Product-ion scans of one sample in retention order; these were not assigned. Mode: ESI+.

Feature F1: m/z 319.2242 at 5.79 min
<peaks>
123.077, 10
123.120, 10
151.111, 11
186.036, 10
215.142, 10
271.206, 22
296.187, 11
299.202, 10
299.256, 15
301.215, 10
303.208, 15
317.209, 83
317.326, 36
319.223, 100
</peaks>

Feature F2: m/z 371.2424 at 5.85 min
<peaks>
97.101, 20
98.107, 11
125.094, 23
127.108, 21
179.111, 12
189.111, 20
227.129, 11
268.268, 11
295.221, 18
319.195, 11
331.190, 12
335.295, 14
369.261, 12
371.239, 100
</peaks>

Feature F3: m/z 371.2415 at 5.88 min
<peaks>
89.061, 9
114.092, 16
127.113, 13
130.048, 9
145.124, 9
173.113, 9
175.129, 9
189.114, 9
193.160, 9
335.261, 9
353.261, 10
369.258, 15
369.311, 12
371.240, 100
</peaks>

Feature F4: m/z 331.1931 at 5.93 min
<peaks>
91.058, 27
101.057, 23
107.050, 22
111.047, 22
131.082, 21
149.101, 24
171.008, 28
266.114, 23
271.226, 22
284.293, 29
295.172, 24
313.185, 27
313.229, 31
331.189, 100
</peaks>

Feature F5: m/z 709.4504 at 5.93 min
<peaks>
107.088, 54
171.103, 60
227.127, 91
253.145, 47
277.212, 65
293.210, 51
397.219, 80
415.230, 63
521.343, 61
673.429, 52
691.434, 55
707.343, 47
707.418, 100
709.442, 82
</peaks>

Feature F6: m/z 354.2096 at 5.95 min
<peaks>
98.109, 11
109.101, 16
171.072, 13
177.174, 12
245.222, 12
261.221, 13
277.217, 11
313.182, 100
314.184, 41
315.193, 12
331.194, 75
331.304, 15
332.197, 35
337.277, 11
</peaks>

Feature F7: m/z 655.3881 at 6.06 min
<peaks>
163.061, 38
163.081, 21
173.131, 23
209.114, 29
217.185, 28
227.125, 65
239.237, 45
240.236, 27
313.274, 100
331.282, 78
332.283, 23
335.215, 22
467.270, 26
653.395, 27
</peaks>

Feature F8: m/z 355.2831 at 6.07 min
<peaks>
105.069, 25
113.099, 18
185.025, 20
187.032, 18
213.057, 20
245.228, 19
263.235, 21
271.139, 24
296.294, 71
297.294, 19
313.184, 100
314.183, 18
315.172, 19
331.197, 31
</peaks>

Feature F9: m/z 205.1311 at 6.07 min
<peaks>
99.079, 44
106.086, 34
107.085, 29
123.117, 33
130.084, 30
133.081, 31
135.083, 37
162.113, 43
165.083, 39
168.113, 38
174.084, 42
193.100, 45
194.077, 40
205.132, 100
</peaks>

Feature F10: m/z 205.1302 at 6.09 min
<peaks>
87.044, 17
101.059, 9
103.047, 16
119.087, 24
130.084, 9
133.117, 22
160.119, 15
176.080, 21
178.122, 35
183.114, 24
187.130, 14
189.113, 18
195.094, 23
205.132, 100
</peaks>

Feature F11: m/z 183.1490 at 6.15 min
<peaks>
83.086, 23
95.088, 23
105.033, 33
109.101, 28
124.081, 22
125.104, 22
127.073, 22
141.956, 32
156.138, 100
157.137, 61
161.097, 28
163.066, 23
170.055, 23
183.149, 84
</peaks>

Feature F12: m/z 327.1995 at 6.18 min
<peaks>
91.054, 17
98.987, 9
155.107, 15
211.105, 14
223.076, 15
229.107, 12
241.110, 9
251.070, 14
265.268, 10
267.266, 14
280.105, 10
290.152, 10
307.260, 16
327.201, 100
</peaks>

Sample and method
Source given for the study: environmental samples
Acquired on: maXis
Study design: MS/MS data were collected from surfaces inside houses along a gradient of urbanization in the Amazon. Samples are from walls and floors in kitchens, bedrooms and living rooms of villages.
Setting: houses along an urbanization gradient, Amazon
Material: house surface swab
Study: Amazon urbanization - housing analysis
